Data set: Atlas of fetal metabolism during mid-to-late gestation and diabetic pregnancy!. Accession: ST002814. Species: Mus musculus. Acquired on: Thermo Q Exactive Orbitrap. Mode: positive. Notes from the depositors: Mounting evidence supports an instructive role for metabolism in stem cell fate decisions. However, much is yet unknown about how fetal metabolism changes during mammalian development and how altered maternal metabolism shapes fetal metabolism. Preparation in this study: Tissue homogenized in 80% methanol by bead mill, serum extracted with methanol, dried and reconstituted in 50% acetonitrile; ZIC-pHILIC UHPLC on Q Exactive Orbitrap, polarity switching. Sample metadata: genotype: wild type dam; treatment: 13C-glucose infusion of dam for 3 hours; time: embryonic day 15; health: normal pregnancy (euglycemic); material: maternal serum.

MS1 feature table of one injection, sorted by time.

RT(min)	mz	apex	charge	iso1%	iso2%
6.27	871.9243	3.1e4	-	-	-
6.27	236.0720	3.0e4	-	-	-
6.27	224.1849	2.5e4	-	-	-
6.27	166.1069	2.4e4	-	-	-
6.33	276.1431	1.0e5	-	-	-
6.33	147.0218	8.4e4	-	-	-
6.33	875.2313	7.3e4	1	51	-
6.33	402.1037	7.2e4	-	-	-
6.33	192.1224	7.0e4	-	-	-
6.33	162.0927	6.9e4	-	-	-
6.33	175.1680	5.8e4	-	-	-
6.33	973.1488	4.5e4	-	-	-
6.33	212.9986	4.4e4	-	-	-
6.33	175.0994	3.3e4	-	-	-
6.33	276.1542	3.2e4	-	-	-
6.33	166.1433	2.5e4	-	-	-
6.33	256.0806	2.4e4	-	-	-
6.33	205.0853	2.2e4	-	-	-
6.38	175.0813	6.0e4	-	-	-
6.38	419.1365	4.4e4	-	-	-
6.38	274.1095	3.8e4	-	-	-
6.38	221.0177	3.7e4	-	-	-
6.43	337.0624	1.4e5	-	-	-
6.43	149.1280	1.3e5	-	-	-
6.43	359.0441	5.7e4	-	-	-
6.43	342.2007	4.7e4	-	-	-
6.43	877.0360	4.4e4	-	-	-
6.43	262.1276	4.4e4	-	-	-
6.43	527.0721	3.9e4	-	-	-
6.48	315.1570	1.6e5	-	-	-
6.48	361.1701	1.0e5	-	-	-
6.48	248.9752	4.3e4	-	-	-
6.54	191.0169	1.4e5	-	-	-
6.54	262.1016	1.4e5	-	-	-
6.54	283.0138	7.5e4	-	-	-
6.54	285.0116	6.8e4	-	-	-
6.54	334.1382	5.4e4	-	-	-
6.54	263.1048	4.9e4	-	-	-
6.54	250.0733	4.7e4	-	-	-
6.54	287.9688	4.7e4	-	-	-
6.54	232.0431	4.5e4	-	-	-
6.54	150.0756	3.9e4	-	-	-
6.54	174.0326	3.6e4	-	-	-
6.54	185.0552	3.0e4	-	-	-
6.59	205.0676	2.7e5	1	14	-
6.59	168.0762	2.6e5	-	-	-
6.59	186.0616	2.4e5	-	-	-
6.59	212.1753	2.3e5	-	-	-
6.59	413.0956	1.4e5	-	-	-
6.59	210.0614	1.1e5	-	-	-
6.59	239.0644	9.4e4	-	-	-
6.59	313.9820	8.1e4	-	-	-
6.59	351.1569	7.7e4	-	-	-
6.59	102.1279	6.8e4	-	-	-
6.59	219.0968	6.6e4	-	-	-
6.59	275.1226	5.7e4	-	-	-
6.59	383.2020	4.9e4	-	-	-
6.59	318.9374	4.8e4	-	-	-
6.59	435.0773	4.2e4	-	-	-
6.59	272.1327	4.1e4	-	-	-
6.59	211.0877	4.1e4	-	-	-
6.59	170.0324	4.0e4	-	-	-
6.59	190.0493	3.9e4	-	-	-
6.59	281.1629	3.7e4	-	-	-
6.59	104.0987	3.0e4	-	-	-
6.59	127.0498	2.9e4	-	-	-
6.59	315.0787	2.9e4	-	-	-
6.59	228.1950	2.5e4	-	-	-
6.59	294.9224	2.4e4	-	-	-
6.64	122.0268	3.1e5	-	-	-
6.64	189.1058	2.5e5	-	-	-
6.64	199.0360	2.2e5	-	-	-
6.64	148.0599	2.1e5	-	-	-
6.64	220.0807	1.4e5	-	-	-
6.64	212.1043	1.3e5	-	-	-
6.64	176.1276	1.2e5	-	-	-
6.64	238.0913	9.9e4	-	-	-
6.64	248.1119	8.3e4	-	-	-
6.64	186.0959	8.2e4	-	-	-
6.64	206.1324	7.7e4	-	-	-
6.64	328.1127	6.2e4	-	-	-
6.64	247.0568	5.4e4	-	-	-
6.64	322.1053	4.5e4	-	-	-
6.64	254.0684	4.2e4	-	-	-
6.64	216.0624	4.0e4	-	-	-
6.64	192.0860	3.9e4	-	-	-
6.64	246.0961	3.7e4	-	-	-
6.64	230.1014	3.3e4	-	-	-
6.64	191.1098	2.6e4	-	-	-
6.69	116.0455	2.7e5	-	-	-
6.69	212.0597	2.5e5	-	-	-
6.69	212.0859	2.4e5	-	-	-
6.69	212.0113	2.2e5	-	-	-
6.69	228.1070	2.0e5	-	-	-
6.69	264.1069	1.7e5	1	22	-
6.69	165.0752	1.6e5	-	-	-
6.69	256.1644	1.2e5	-	-	-
6.69	198.0655	1.1e5	-	-	-
6.69	210.0965	1.1e5	-	-	-
6.69	76.0397	9.9e4	-	-	-
6.69	166.0696	9.8e4	-	-	-
6.69	350.1003	8.4e4	-	-	-
6.69	160.0479	8.2e4	-	-	-
6.69	147.0649	8.2e4	-	-	-
6.69	301.0734	7.5e4	-	-	-
6.69	129.0544	7.1e4	-	-	-
6.69	263.0680	6.2e4	-	-	-
6.69	169.0797	6.0e4	-	-	-
6.69	313.1744	4.8e4	-	-	-
6.69	293.0968	4.7e4	-	-	-
6.69	230.1138	4.6e4	-	-	-
6.69	299.1337	4.5e4	-	-	-
6.69	276.1177	4.3e4	-	-	-
6.69	185.1029	3.6e4	-	-	-
6.69	198.1117	3.6e4	-	-	-
6.74	202.1101	3.7e5	-	-	-
6.74	310.1118	3.7e5	1	15	-
6.74	278.1084	3.1e5	-	-	-
6.74	203.1134	3.0e5	-	-	-
6.74	302.0695	2.9e5	-	-	-
6.74	145.0491	2.8e5	-	-	-
6.74	212.1262	2.5e5	-	-	-
6.74	120.0472	2.5e5	-	-	-
6.74	254.1135	2.5e5	-	-	-
6.74	707.0729	2.4e5	-	-	-
6.74	186.1062	2.4e5	1	15	-
6.74	162.0756	2.3e5	-	-	-
6.74	338.0485	2.1e5	-	-	-
6.74	212.1114	2.1e5	-	-	-
6.74	339.0755	2.1e5	-	-	-
6.74	120.0581	1.8e5	-	-	-
6.74	308.0897	1.8e5	-	-	-
6.74	340.0459	1.7e5	-	-	-
6.74	274.0904	1.6e5	-	-	-
6.74	146.0595	1.5e5	-	-	-
6.74	183.0961	1.5e5	-	-	-
6.74	721.0525	1.5e5	-	-	-
6.74	302.1432	1.4e5	-	-	-
6.74	229.1115	1.4e5	-	-	-
6.74	310.1194	1.2e5	-	-	-
6.74	197.0065	1.2e5	-	-	-
6.74	311.1230	1.2e5	-	-	-
6.74	258.1175	1.1e5	-	-	-
6.74	446.0518	1.1e5	-	-	-
6.74	336.0517	9.9e4	-	-	-
6.74	292.1014	9.6e4	-	-	-
6.74	240.1176	9.1e4	-	-	-
6.74	499.0552	9.1e4	-	-	-
6.74	179.0400	8.9e4	-	-	-
6.74	444.0545	8.8e4	-	-	-
6.74	79.2289	8.5e4	-	-	-
6.74	174.0756	8.2e4	-	-	-
6.74	203.0144	8.0e4	-	-	-
6.74	177.0429	8.0e4	-	-	-
6.74	318.0934	7.7e4	-	-	-
6.74	342.0430	7.2e4	-	-	-
6.74	212.0776	7.0e4	-	-	-
6.74	261.1373	7.0e4	-	-	-
6.74	127.0389	7.0e4	-	-	-
6.74	212.0521	6.5e4	-	-	-
6.74	79.4508	6.3e4	-	-	-
6.74	284.9380	6.2e4	-	-	-
6.74	448.0490	6.2e4	-	-	-
6.74	285.0458	5.6e4	-	-	-
6.74	222.0582	5.5e4	-	-	-
6.74	442.9812	5.5e4	-	-	-
6.74	282.9401	5.3e4	-	-	-
6.74	85.0288	5.1e4	-	-	-
6.74	218.1016	5.0e4	-	-	-
6.74	383.2158	4.0e4	-	-	-
6.74	173.0803	4.0e4	-	-	-
6.74	257.1484	3.9e4	-	-	-
6.74	102.0915	3.7e4	-	-	-
6.74	184.0995	3.6e4	-	-	-
6.74	233.0623	3.2e4	-	-	-
6.74	168.0958	3.1e4	-	-	-
6.74	246.1327	3.0e4	-	-	-
6.78	234.0963	3.7e5	1	20	17
6.78	239.1229	2.6e5	-	-	-
6.78	208.0632	2.4e5	-	-	-
6.78	332.0940	2.3e5	-	-	-
6.78	204.0553	2.2e5	-	-	-
6.78	198.0423	1.8e5	-	-	-
6.78	179.0545	1.7e5	-	-	-
6.78	235.0917	1.6e5	-	-	-
6.78	213.0936	1.5e5	-	-	-
6.78	307.0249	1.5e5	-	-	-
6.78	429.1696	1.5e5	-	-	-
6.78	303.1376	1.3e5	-	-	-
6.78	404.1005	1.1e5	-	-	-
6.78	306.1471	1.1e5	-	-	-
6.78	219.0257	1.1e5	-	-	-
6.78	198.1285	1.0e5	-	-	-
6.78	237.1062	8.4e4	-	-	-
6.78	216.0858	7.7e4	-	-	-
6.78	144.0650	7.6e4	-	-	-
6.78	198.0247	7.0e4	-	-	-
6.78	320.0727	6.4e4	-	-	-
6.78	360.1486	6.1e4	-	-	-
6.78	320.1091	6.0e4	-	-	-
6.78	307.1110	5.0e4	-	-	-
6.78	228.1222	4.6e4	-	-	-
6.78	220.0632	4.6e4	-	-	-
6.78	207.0654	3.4e4	-	-	-
6.78	228.0857	3.3e4	-	-	-
6.78	160.0600	2.6e4	-	-	-
6.83	212.1292	2.9e5	-	-	-
6.83	176.0911	2.4e5	-	-	-
6.83	120.0824	1.9e5	-	-	-
6.83	212.0137	1.6e5	-	-	-
6.83	358.1957	1.5e5	-	-	-
6.83	294.1170	1.4e5	-	-	-
6.83	308.1131	1.4e5	-	-	-
6.83	342.1491	1.3e5	-	-	-
6.83	178.0704	8.1e4	-	-	-
6.83	392.1192	7.7e4	-	-	-
6.83	218.1490	6.5e4	-	-	-
6.83	252.1179	6.4e4	-	-	-
6.83	330.0952	5.8e4	-	-	-
6.83	189.0864	4.0e4	-	-	-
6.83	245.1122	3.8e4	-	-	-
6.88	219.0466	3.7e5	-	-	-
6.88	318.1282	3.6e5	1	32	15
6.88	156.0618	2.2e5	-	-	-
6.88	163.0531	2.2e5	-	-	-
6.88	247.1391	1.5e5	-	-	-
6.88	156.0483	1.3e5	-	-	-
6.88	231.0969	1.0e5	-	-	-
6.88	219.1331	9.7e4	-	-	-
6.88	324.1484	8.5e4	-	-	-
6.88	502.1430	8.1e4	-	-	-
6.88	81.0444	4.9e4	-	-	-
6.94	156.1006	3.2e5	-	-	-
6.94	156.0662	3.2e5	-	-	-
6.94	367.1631	2.9e5	-	-	-
6.94	156.0891	2.6e5	-	-	-
6.94	383.0848	2.6e5	-	-	-
6.94	156.0867	2.1e5	-	-	-
6.94	405.0670	1.3e5	-	-	-
6.94	231.1442	9.6e4	-	-	-
6.94	110.0584	6.4e4	-	-	-
6.94	110.0409	5.8e4	-	-	-
6.94	111.0552	5.4e4	-	-	-
6.94	250.1104	5.3e4	-	-	-
6.99	92.0613	3.4e5	-	-	-
6.99	82.0524	1.8e5	-	-	-
6.99	132.0483	1.4e5	-	-	-
6.99	106.0862	5.9e4	-	-	-
6.99	281.0286	3.9e4	-	-	-
7.04	156.0498	2.8e5	-	-	-
7.04	209.0720	2.6e5	-	-	-
7.04	343.1518	2.5e5	-	-	-
7.04	391.0996	1.9e5	1	36	-
7.04	86.0604	1.5e5	-	-	-
7.04	488.1759	1.4e5	-	-	-
7.04	205.0589	1.3e5	-	-	-
7.04	206.0620	1.2e5	-	-	-
7.04	304.1490	9.6e4	-	-	-
7.04	494.1956	9.0e4	-	-	-
7.04	489.1790	8.5e4	1	49	-
7.04	397.1200	8.3e4	-	-	-
7.04	112.0869	7.9e4	-	-	-
7.04	244.0783	7.7e4	-	-	-
7.04	306.0601	7.0e4	-	-	-
7.04	111.0683	6.0e4	-	-	-
7.09	90.0323	2.0e5	-	-	-
7.09	270.1171	1.8e5	-	-	-
7.09	290.0986	1.3e5	-	-	-
7.09	114.0549	1.2e5	-	-	-
7.09	248.0940	1.0e5	-	-	-
7.09	383.1138	6.9e4	-	-	-
7.09	103.1231	6.5e4	-	-	-
7.14	132.0507	3.3e5	-	-	-
7.14	523.0456	3.1e5	-	-	-
7.14	315.1478	3.1e5	1	22	28
7.14	312.1378	2.8e5	-	-	-
7.14	343.1628	2.6e5	-	-	-
7.14	398.0315	2.5e5	-	-	-
7.14	132.1072	1.9e5	-	-	-
7.14	314.1447	1.5e5	-	-	-
7.14	263.1225	1.3e5	-	-	-
7.14	257.0792	1.3e5	-	-	-
7.14	72.0555	1.2e5	-	-	-
7.14	273.1271	9.0e4	-	-	-
7.14	91.0498	5.3e4	-	-	-
7.19	465.0967	3.8e5	-	-	-
7.19	773.0748	3.3e5	-	-	-
7.19	590.1105	2.1e5	-	-	-
7.19	87.0789	1.5e5	-	-	-
7.19	715.1240	1.2e5	-	-	-
7.19	93.0890	7.5e4	-	-	-
7.24	90.0461	2.7e5	-	-	-
7.24	133.0958	2.0e5	-	-	-
7.24	126.0060	1.4e5	-	-	-
7.24	130.0878	1.3e5	-	-	-
7.24	376.0492	1.2e5	-	-	-
7.24	126.0591	1.0e5	-	-	-
7.24	91.0521	8.6e4	-	-	-
7.24	93.0414	6.5e4	-	-	-
7.24	515.1873	5.2e4	-	-	-
7.29	108.0113	3.7e5	-	-	-
7.29	149.0622	3.5e5	-	-	-
7.29	147.0632	2.4e5	-	-	-
7.29	225.1224	1.8e5	-	-	-
7.29	302.1447	1.7e5	-	-	-
7.29	150.0664	1.6e5	-	-	-
7.29	177.1228	1.2e5	-	-	-
7.29	150.1345	1.1e5	-	-	-
7.29	278.1447	8.5e4	-	-	-
7.29	303.1480	8.1e4	-	-	-
7.29	127.0210	8.0e4	-	-	-
7.34	149.1020	3.7e5	-	-	-
7.34	148.0312	3.7e5	-	-	-
7.34	149.0341	3.0e5	-	-	-
7.34	148.0847	2.7e5	-	-	-
7.34	130.0657	2.4e5	-	-	-
7.34	217.1286	2.1e5	-	-	-
7.34	647.1319	1.9e5	1	33	-
7.34	147.0858	1.9e5	-	-	-
7.34	272.0898	1.8e5	-	-	-
7.34	130.0104	1.8e5	-	-	-
7.34	150.1051	1.6e5	-	-	-
7.34	144.0651	1.1e5	-	-	-
7.34	103.0778	7.5e4	-	-	-
7.34	311.1225	6.9e4	-	-	-
7.34	75.0313	5.1e4	-	-	-
7.39	189.1226	2.7e5	-	-	-
7.39	204.0859	2.6e5	-	-	-
7.39	110.0270	2.4e5	-	-	-
7.39	297.1578	2.2e5	-	-	-
7.39	86.0514	1.3e5	-	-	-
7.39	544.1755	8.2e4	-	-	-
7.39	970.3620	7.7e4	-	-	-
7.39	419.0854	6.5e4	-	-	-
7.45	149.0763	3.8e5	-	-	-
7.45	149.0636	3.5e5	-	-	-
7.45	130.0337	2.2e5	-	-	-
7.45	171.0759	1.8e5	-	-	-
7.45	170.0611	1.7e5	-	-	-
7.45	171.0645	1.4e5	-	-	-
7.45	132.1004	1.3e5	-	-	-
7.45	150.1069	1.3e5	-	-	-
7.45	278.1236	1.2e5	-	-	-
7.45	544.0994	1.1e5	-	-	-
7.45	298.1611	1.0e5	-	-	-
7.45	185.0317	9.6e4	-	-	-
7.45	131.0469	8.8e4	-	-	-
7.45	336.1861	8.3e4	-	-	-
7.45	315.1259	7.8e4	-	-	-
7.45	258.0745	7.6e4	-	-	-
7.45	261.1437	6.8e4	-	-	-
7.45	160.1078	6.3e4	-	-	-
7.45	116.0342	4.5e4	-	-	-
7.50	147.0876	2.9e5	-	-	-
7.50	147.0488	2.4e5	-	-	-
7.50	161.1277	2.2e5	-	-	-
7.50	173.0914	1.8e5	-	-	-
7.50	204.1335	1.4e5	-	-	-
7.50	155.0421	1.2e5	-	-	-
7.50	152.0469	9.7e4	-	-	-
7.50	148.0909	6.9e4	-	-	-
7.55	147.0630	3.4e5	-	-	-
7.55	358.1626	3.4e5	1	37	-
7.55	177.0865	3.2e5	-	-	-
7.55	149.0615	2.5e5	-	-	-
7.55	208.1174	2.1e5	-	-	-
7.55	149.0891	2.0e5	-	-	-
7.55	143.1176	2.0e5	-	-	-
7.55	146.0918	1.9e5	-	-	-
7.55	148.1035	1.2e5	-	-	-
7.55	149.1071	1.1e5	-	-	-
7.55	268.1015	9.1e4	-	-	-
7.55	168.0285	8.9e4	-	-	-
7.55	148.0666	8.5e4	-	-	-
7.55	86.0514	8.3e4	-	-	-
7.55	295.1124	7.6e4	-	-	-
7.55	230.1395	6.4e4	-	-	-
7.55	234.0763	3.9e4	-	-	-
7.59	149.1301	2.5e5	-	-	-
7.59	326.1071	9.1e4	-	-	-
7.59	345.0590	8.9e4	-	-	-
7.65	134.0444	3.2e5	-	-	-
7.65	222.1068	1.7e5	-	-	-
7.65	423.1009	1.5e5	-	-	-
7.65	73.4523	1.4e5	-	-	-
7.65	266.1225	1.3e5	-	-	-
7.65	547.1173	8.7e4	-	-	-
7.65	292.1130	8.2e4	-	-	-
7.70	193.0805	3.5e5	-	-	-
7.70	463.0967	2.3e5	-	-	-
7.70	826.0990	2.3e5	-	-	-
7.70	172.0599	2.1e5	-	-	-
7.70	514.1165	2.0e5	-	-	-
7.70	991.1159	1.8e5	-	-	-
7.70	227.1132	1.6e5	-	-	-
7.70	331.0818	1.5e5	-	-	-
7.70	189.0865	1.2e5	-	-	-
7.70	331.1227	1.2e5	-	-	-
7.70	393.5506	1.1e5	-	-	-
7.70	291.0840	1.0e5	-	-	-
